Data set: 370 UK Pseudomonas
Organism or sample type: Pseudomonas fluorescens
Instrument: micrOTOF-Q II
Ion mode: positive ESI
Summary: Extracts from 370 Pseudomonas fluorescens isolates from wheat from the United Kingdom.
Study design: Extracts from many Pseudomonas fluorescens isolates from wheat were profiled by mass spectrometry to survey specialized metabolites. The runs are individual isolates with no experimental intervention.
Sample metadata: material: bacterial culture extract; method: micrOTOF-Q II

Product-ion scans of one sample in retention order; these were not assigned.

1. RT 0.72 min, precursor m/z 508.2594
209.1046 13
217.1226 9
227.1150 95
346.1548 7
362.1818 7
373.1996 18
391.2082 100
392.2117 26
419.2048 64
420.2055 19
437.2130 24
438.2106 7
490.2414 21
491.2399 7

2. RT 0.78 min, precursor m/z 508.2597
209.1066 6
217.1115 6
227.1165 30
228.1116 8
245.1438 6
340.2004 6
373.2000 8
391.2107 100
392.2130 25
419.2060 52
420.2087 12
437.2137 19
474.2107 7
490.2441 14

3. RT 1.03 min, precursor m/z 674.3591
227.1005 6
233.1280 21
244.1302 100
245.1310 15
261.1327 5
268.1710 5
407.1903 7
504.2424 36
505.2477 14
506.2526 7
527.2804 7
528.2872 5

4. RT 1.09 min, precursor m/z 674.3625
227.1066 4
233.1294 12
244.1310 100
245.1344 14
261.1270 8
262.1335 2
268.1660 7
407.1912 6
431.2260 3
504.2447 44
505.2487 13
674.3550 3

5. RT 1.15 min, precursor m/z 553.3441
147.0734 5
169.1314 3
183.1480 10
211.1441 18
227.1040 7
229.1540 3
244.1317 100
245.1206 23
283.1465 7
310.2157 7
343.2011 6
407.2623 3
440.2509 7
553.3363 18

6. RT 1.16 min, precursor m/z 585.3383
199.1077 11
226.1186 18
227.1045 19
229.1177 13
242.1508 17
243.1384 8
340.1902 11
344.1844 100
345.1866 16
357.2152 68
358.2152 16
472.2398 6
486.2588 7
585.3458 6

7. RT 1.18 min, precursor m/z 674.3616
217.1319 20
226.1209 17
244.1312 31
245.1300 27
403.2671 12
430.2320 59
431.2330 14
470.2424 10
504.2507 13
527.2849 91
528.2849 36
546.3257 24
629.3618 13
674.3695 100

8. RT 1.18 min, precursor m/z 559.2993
169.0946 9
217.1334 6
229.1576 15
235.1201 6
244.1328 9
245.1155 100
246.1205 16
263.1426 12
302.1532 20
316.1718 14
360.1975 27
361.1923 9
392.1851 18
489.2360 9

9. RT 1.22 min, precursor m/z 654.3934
183.1471 3
200.1402 4
211.1444 4
228.1369 2
244.1316 12
245.1217 4
308.1984 6
310.2142 3
325.1897 3
330.2051 8
427.2586 100
428.2599 21
429.2637 2
440.2529 3

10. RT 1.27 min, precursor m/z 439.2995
183.1482 60
184.1501 7
211.1457 100
212.1471 10
229.1560 34
230.1600 4
255.1731 3
296.2385 3
324.2307 19
325.2356 5
326.2099 39
327.2144 9
328.2162 2

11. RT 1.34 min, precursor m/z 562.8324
171.1477 24
217.1340 35
227.1043 31
245.1304 47
292.1692 33
342.1836 75
344.1845 75
358.2144 24
427.2716 37
455.2653 100
456.2693 24
472.2923 49
486.2729 23
555.3281 31

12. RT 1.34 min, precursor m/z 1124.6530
342.1837 19
344.1850 18
455.2650 32
472.2725 12
486.2734 13
555.3301 15
583.3250 78
584.3285 23
781.4607 53
782.4631 25
926.4995 100
927.5016 52
928.5048 14
1124.6370 92

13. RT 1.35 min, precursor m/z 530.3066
127.0819 3
155.0796 12
217.1348 4
229.1554 100
230.1548 7
256.1515 3
274.1524 6
284.1393 7
302.1530 11
303.1530 4
371.2145 3
376.2260 5
383.2264 4
419.1927 6

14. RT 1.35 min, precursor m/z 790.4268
217.1359 9
229.1546 50
230.1520 8
233.1302 14
245.1274 10
261.1276 14
286.1794 30
296.2018 7
383.2304 100
384.2333 18
390.1866 7
408.1973 9
505.2455 7
530.2985 17

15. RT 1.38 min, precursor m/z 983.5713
229.1547 15
263.1384 28
337.2345 17
360.1942 100
361.1963 23
365.2167 14
409.2107 18
412.2876 28
430.2969 16
480.2796 32
488.2918 12
520.2399 17
624.3732 14
937.4753 11

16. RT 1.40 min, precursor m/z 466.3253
199.1468 8
209.1318 11
211.1472 5
213.1635 8
227.1497 13
293.2291 6
295.2334 4
319.2450 37
320.2475 10
337.2561 89
338.2585 20
412.2877 100
413.2896 35
430.2972 6

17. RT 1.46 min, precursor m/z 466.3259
199.1467 6
209.1326 10
213.1628 7
227.1512 13
293.2271 6
295.2358 7
319.2442 37
320.2460 11
337.2556 90
338.2581 21
412.2873 100
413.2875 37
414.2907 5
430.2966 5

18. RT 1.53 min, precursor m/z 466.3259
199.1472 7
209.1329 10
213.1637 8
225.1633 5
227.1505 12
293.2274 6
319.2443 38
320.2477 9
337.2560 82
338.2585 21
412.2873 100
413.2885 39
414.2899 5
430.2966 6

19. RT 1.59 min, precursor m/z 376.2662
208.1405 2
209.1300 6
218.1302 2
275.1774 9
276.1784 2
292.2023 10
293.1921 10
294.1923 2
302.1900 14
303.1916 4
358.2443 5
376.2610 100

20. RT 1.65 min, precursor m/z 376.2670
208.1433 3
209.1343 2
218.1313 3
274.1920 2
275.1754 7
292.2026 12
293.1888 8
302.1886 14
303.1914 4
358.2506 2
376.2614 100

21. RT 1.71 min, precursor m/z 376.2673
208.1407 2
209.1274 2
218.1324 1
219.1120 2
275.1779 7
276.1794 1
292.2031 13
293.1913 10
294.1813 2
302.1860 20
303.1910 5
358.2458 3
376.2621 100

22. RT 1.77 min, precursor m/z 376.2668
208.1450 14
209.1309 27
218.1284 15
275.1763 37
276.1832 8
292.2023 79
293.1919 69
294.1913 10
302.1890 100
303.1903 20
358.2486 14

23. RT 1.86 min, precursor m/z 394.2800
275.1778 6
290.2744 4
292.2006 12
293.1935 7
302.1884 14
376.2596 100
377.2652 30

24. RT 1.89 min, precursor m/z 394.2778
209.1267 6
275.1803 6
290.2824 10
292.2039 13
293.1873 12
302.1896 12
303.1853 5
376.2610 100
377.2656 39
378.2643 6
382.2087 4

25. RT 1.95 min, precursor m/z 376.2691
208.1443 14
209.1299 36
218.1300 18
219.1180 5
260.1540 4
275.1781 39
276.1809 8
292.2045 68
293.1922 55
294.1916 8
302.1890 100
303.1900 17
343.2282 4
358.2522 14

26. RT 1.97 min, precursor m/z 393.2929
209.1280 5
292.2025 6
293.1913 8
302.1885 10
376.2617 100
377.2647 23

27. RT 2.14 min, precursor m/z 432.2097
432.2030 100

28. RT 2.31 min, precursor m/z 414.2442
329.1751 19
396.2275 100
397.2339 19

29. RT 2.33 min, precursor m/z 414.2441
329.1752 19
396.2259 100
397.2313 26

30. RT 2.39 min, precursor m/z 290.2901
290.2861 100

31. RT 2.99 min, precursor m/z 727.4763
589.5174 100

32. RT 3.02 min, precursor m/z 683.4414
597.3237 3
683.4341 100

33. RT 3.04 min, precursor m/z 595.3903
301.1398 4
509.2697 5
595.3814 100

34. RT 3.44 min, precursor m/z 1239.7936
256.2266 28
284.2239 71
296.1975 17
413.2652 19
496.3058 61
497.3058 16
514.3162 16
609.3853 56
610.3929 17
827.5266 24
956.5698 25
1221.7695 39
1222.7710 24
1239.7809 100

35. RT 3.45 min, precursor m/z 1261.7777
639.3594 3
639.8708 3
1261.7617 100

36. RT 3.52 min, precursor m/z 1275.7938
1162.6998 4
1275.7761 100

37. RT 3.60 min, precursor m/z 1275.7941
1162.6870 3
1163.6984 2
1257.7665 2
1275.7771 100

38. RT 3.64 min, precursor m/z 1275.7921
646.3806 2
1162.6880 2
1275.7754 100

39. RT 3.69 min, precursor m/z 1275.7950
496.3026 1
646.3685 3
646.8824 1
863.5311 2
864.5225 1
1147.6584 1
1162.6936 2
1163.6919 1
1253.7927 1
1257.7598 1
1275.7784 100

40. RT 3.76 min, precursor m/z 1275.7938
496.2932 1
646.3786 1
646.8708 1
647.3821 1
863.5159 1
1147.6479 2
1148.6737 1
1162.6874 2
1163.6775 2
1253.7947 1
1257.7769 1
1275.7754 100

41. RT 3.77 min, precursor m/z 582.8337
376.6930 17
377.1989 8
432.7109 9
441.2079 9
482.7675 8
517.2752 17
517.7770 10
526.2861 38
526.7841 30
527.2811 10
529.2877 7
573.8204 13
574.3216 10
582.8263 100

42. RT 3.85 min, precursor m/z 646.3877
381.7173 25
440.2444 36
440.7466 24
467.2689 18
504.7719 26
523.3069 19
580.8316 28
589.8325 100
590.3394 54
590.8359 35
592.8373 31
637.3719 33
637.8674 41
638.3760 31

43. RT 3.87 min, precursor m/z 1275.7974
496.2969 1
646.3788 3
646.8779 3
647.3740 1
863.5214 1
864.5258 1
1162.6938 1
1163.6991 1
1253.7928 1
1254.7954 1
1257.7686 1
1275.7842 100

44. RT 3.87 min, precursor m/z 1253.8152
256.2293 19
284.2235 46
496.3035 64
497.3047 18
581.3916 17
609.3862 66
610.3898 21
627.3990 20
841.5395 19
922.5856 17
970.5824 20
1235.7899 30
1236.7881 19
1253.8019 100

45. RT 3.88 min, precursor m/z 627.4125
173.1271 11
201.1263 18
213.0871 15
256.2296 100
257.2342 24
280.1711 16
284.2217 53
296.1988 15
326.1752 27
413.2112 11
496.3026 27
497.3042 13
508.2791 14
609.3871 32

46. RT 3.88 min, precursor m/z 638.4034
238.2197 6
256.2285 100
257.2329 16
284.2230 29
441.2384 6
520.2734 5
554.3171 23
556.3221 4
615.3574 5
617.4022 5
633.3560 8

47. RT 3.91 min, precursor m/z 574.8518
238.2257 12
256.2291 100
257.2406 13
284.2245 29
328.1569 12
424.2271 8
441.2397 18
490.2995 9
506.2671 10
534.2496 12
536.3047 9
540.3070 17
552.2706 13
566.3034 9

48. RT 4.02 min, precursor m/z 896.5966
162.0751 8
239.2399 4
313.2756 11
325.2789 6
549.4893 3
563.5045 100
564.5086 48
565.5049 9
896.6004 5

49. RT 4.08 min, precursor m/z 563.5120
307.1381 26
308.1540 28
311.2941 60
327.1649 42
368.3573 38
430.2066 21
431.2195 26
446.2437 29
489.2303 22
490.2319 27
503.2392 26
504.2497 100
505.2519 58
563.5073 30

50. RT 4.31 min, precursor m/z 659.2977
163.1090 12
219.1729 8
267.1241 90
268.1300 13
323.1870 100
324.1873 28
391.1633 8
415.1760 29
433.1817 15
471.2375 32
527.3002 38
528.3032 8
656.0574 8
657.3886 11

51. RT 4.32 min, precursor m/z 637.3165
239.0497 3
260.9948 2
337.0242 39
338.0305 3
393.0881 26
394.0898 5
469.1172 6
525.1801 32
526.1843 6
581.2425 100
582.2455 37
583.2523 5

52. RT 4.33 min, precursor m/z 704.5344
294.2829 7
313.2744 4
325.2723 6
561.4921 9
562.4916 4
563.5032 100
564.5046 42
565.5084 7
659.2901 16
660.2893 35
661.2951 14

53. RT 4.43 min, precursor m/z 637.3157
239.0445 3
295.1150 2
337.0255 34
338.0299 5
393.0880 26
394.0928 4
469.1170 5
470.1202 2
525.1788 27
526.1854 6
581.2439 100
582.2449 33
583.2520 5
637.3069 26

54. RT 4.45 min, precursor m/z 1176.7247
535.3273 3
536.3372 2
537.3443 2
538.3450 1
549.4899 1
596.8405 1
653.3850 2
659.2861 2
736.4286 2
1063.6385 3
1064.6244 2
1158.6976 2
1176.7114 100

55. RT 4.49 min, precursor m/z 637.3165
239.0478 3
337.0258 37
338.0303 5
393.0879 25
394.0909 5
469.1184 7
525.1806 26
526.1831 8
581.2448 100
582.2471 31
583.2477 4

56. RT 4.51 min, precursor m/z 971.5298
335.2206 100
336.2238 15
337.2351 5
659.2874 80
660.2902 27
661.2951 7
677.3067 4

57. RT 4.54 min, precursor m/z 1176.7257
549.4926 1
653.3912 1
736.4268 2
737.4277 1
1020.5657 1
1063.6232 2
1064.6279 1
1158.6893 1
1176.7098 100

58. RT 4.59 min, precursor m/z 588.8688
262.1476 29
280.1524 28
284.2602 100
285.2642 30
312.2568 31
418.2170 20
421.2536 33
422.2652 25
441.2356 25
528.3274 25
530.3476 76
540.2983 24
554.3205 33
587.3564 30

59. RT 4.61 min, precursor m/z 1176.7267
653.3925 2
736.4181 3
1020.5552 2
1063.6246 3
1064.6234 2
1176.7112 100

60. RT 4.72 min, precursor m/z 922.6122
162.0742 6
325.2756 8
339.2899 9
356.0723 4
485.2830 5
516.3279 5
565.9666 4
589.5193 100
590.5219 44
591.5254 13
677.9771 7
789.9930 10

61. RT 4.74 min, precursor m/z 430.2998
318.1670 21
319.1758 4
427.3394 9
428.3439 4
430.2934 100

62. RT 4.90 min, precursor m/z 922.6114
162.0752 11
589.5198 100
590.5259 39
591.5236 14
592.5385 5
677.9788 10
789.9913 27
922.6042 6

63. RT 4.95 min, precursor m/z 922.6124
162.0733 7
325.2773 8
339.2899 6
565.9645 8
589.5202 100
590.5191 36
591.5330 13
677.9847 8
789.9839 11
922.6025 5

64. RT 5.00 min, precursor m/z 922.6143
325.2763 5
339.2919 8
565.9728 4
589.5188 100
590.5241 43
591.5273 13
677.9805 9
789.9957 8

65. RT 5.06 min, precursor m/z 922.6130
325.2787 9
326.2798 9
339.2935 12
560.3952 10
589.5192 100
590.5228 51
591.5318 16
677.9803 17
789.9880 13

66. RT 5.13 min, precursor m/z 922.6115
162.0742 10
325.2710 7
589.5188 100
590.5245 29
591.5285 9
789.9987 16

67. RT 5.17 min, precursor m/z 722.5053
313.2825 14
352.1522 14
467.3756 12
547.4715 100
548.4759 55
563.4655 14
564.4752 12
576.5021 18
577.5159 39
578.5236 53
579.5232 23
581.4812 11
590.3749 11
719.4586 15

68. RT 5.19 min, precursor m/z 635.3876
205.0871 23
251.0921 67
269.1031 28
449.1460 25
463.2293 34
464.2535 24
575.3547 100
576.3704 39
577.3702 20
632.4243 38
633.4192 33

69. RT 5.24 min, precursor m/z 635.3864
205.0911 6
211.0972 9
233.0841 5
251.0937 23
252.0945 5
269.1038 10
325.1706 8
403.2095 5
449.1544 6
575.3575 25
576.3591 9
577.3768 5
632.4134 15
635.3790 100

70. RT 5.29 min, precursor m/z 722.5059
313.2770 16
352.1571 9
467.3728 24
468.3776 6
547.4695 100
548.4733 40
549.4798 12
563.4687 6
576.5108 7
577.5181 33
578.5235 41
579.5258 17
581.4787 7
719.4524 9

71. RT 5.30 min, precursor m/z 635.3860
187.0738 15
205.0865 20
233.0810 28
251.0938 77
269.1050 46
293.1747 16
325.1639 27
463.2239 13
515.3364 19
572.3936 16
575.3551 71
576.3699 16
632.4073 100
633.4104 74

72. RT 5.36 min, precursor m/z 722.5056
313.2741 14
467.3741 26
468.3698 17
547.4699 100
548.4717 48
549.4807 8
563.4654 13
564.4648 7
576.5048 11
577.5145 37
578.5214 42
579.5277 22
581.4863 10
719.4568 12

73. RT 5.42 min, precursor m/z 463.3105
351.1786 100
407.2423 13

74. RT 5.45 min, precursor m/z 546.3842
434.2481 51
437.2126 43
489.3146 50
490.3226 24
543.4194 39
544.3628 100

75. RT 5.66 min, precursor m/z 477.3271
153.0521 2
171.0639 2
253.0703 1
305.1744 2
365.1957 21
366.1980 4
367.2010 1
417.2986 4
418.3008 2
477.3210 100

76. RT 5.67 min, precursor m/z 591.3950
302.2542 2
367.1354 3
461.2511 3
462.2573 1
479.2616 10
480.2685 3
517.3204 1
589.4826 1
591.3871 100

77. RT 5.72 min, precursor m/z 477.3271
153.0512 3
171.0643 6
253.0680 1
305.1748 8
306.1791 2
362.2292 1
365.1955 18
366.2013 4
367.2059 1
417.2968 12
418.3013 4
474.3557 4
475.3514 2
477.3204 100

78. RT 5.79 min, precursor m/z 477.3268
171.0632 4
305.1736 2
362.2307 17
363.2377 4
365.1946 12
366.1995 3
417.2982 4
474.3552 100
475.3577 36

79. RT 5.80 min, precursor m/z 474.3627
360.2218 2
361.2037 1
362.2297 18
363.2339 4
365.1918 4
417.2927 1
472.3372 8
474.3558 100

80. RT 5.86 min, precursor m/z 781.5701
301.1439 8
391.2837 70
392.2857 19
393.2907 4
413.2684 100
414.2703 24
415.2749 3

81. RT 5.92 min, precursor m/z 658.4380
228.1418 3
246.1521 5
274.1465 5
292.1582 12
310.1655 4
314.1404 3
374.1605 3
426.2670 5
486.2862 7
487.2941 3
546.3004 5
598.4082 11
599.4154 5
658.4317 100

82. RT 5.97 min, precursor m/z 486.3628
262.1093 2
263.1118 1
374.2325 26
375.2361 6
376.2340 1
483.3590 1
486.3589 100

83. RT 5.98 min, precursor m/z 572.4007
202.1221 4
247.1027 3
248.1282 6
266.1432 8
288.1245 3
331.2395 2
400.2508 8
460.2715 8
461.2850 4
512.3746 8
513.3759 4
569.3242 3
570.3219 2
572.3945 100

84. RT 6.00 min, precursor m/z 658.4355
223.1448 18
247.1336 12
269.1544 18
274.1459 29
333.1466 32
334.1321 21
417.2746 15
446.2584 13
487.3145 16
547.3301 26
577.4639 13
599.4409 55
600.4446 18
658.4286 100

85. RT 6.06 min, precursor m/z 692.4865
228.0874 5
280.2651 7
282.2811 6
313.2764 4
367.1426 5
520.3240 5
549.4891 100
550.4927 37
551.5019 32
552.5078 10
580.3499 4
632.4547 16
633.4477 10
689.4855 6

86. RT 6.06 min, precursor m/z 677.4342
233.0848 4
279.0865 13
297.0915 3
449.2100 3
505.2810 8
561.3503 4
562.3345 3
565.2964 4
617.4073 14
618.4053 5
619.4129 4
674.4572 11
675.4570 8
677.4256 100

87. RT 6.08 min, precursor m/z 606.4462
276.1609 43
322.1673 100
364.2455 46
382.1879 29
399.3411 26
434.2917 44
494.3110 62
495.3127 43

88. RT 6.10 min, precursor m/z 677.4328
233.0768 4
237.0788 5
239.0938 9
261.0854 6
279.0880 19
505.2767 9
507.3063 4
565.3021 4
617.4058 10
618.4176 6
619.4206 6
674.4628 19
675.4612 13
677.4261 100

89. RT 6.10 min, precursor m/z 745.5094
184.0730 100
249.1621 14
333.2216 9
379.2230 19
491.3524 25
492.3533 11
513.3362 9
587.5045 17
588.4993 10
603.5329 37
604.5416 16
663.5001 11
685.4795 46
686.4826 21

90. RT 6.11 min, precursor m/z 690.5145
239.2380 5
313.2826 5
549.4887 100
550.4907 40
551.5028 38
632.4494 6
687.4683 5

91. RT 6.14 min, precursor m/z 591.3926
211.0652 1
229.0721 1
285.1353 1
290.2873 3
405.1862 1
419.2408 1
479.2611 7
480.2633 2
481.2758 2
531.3640 2
533.3789 1
535.3258 2
589.4421 1
591.3892 100
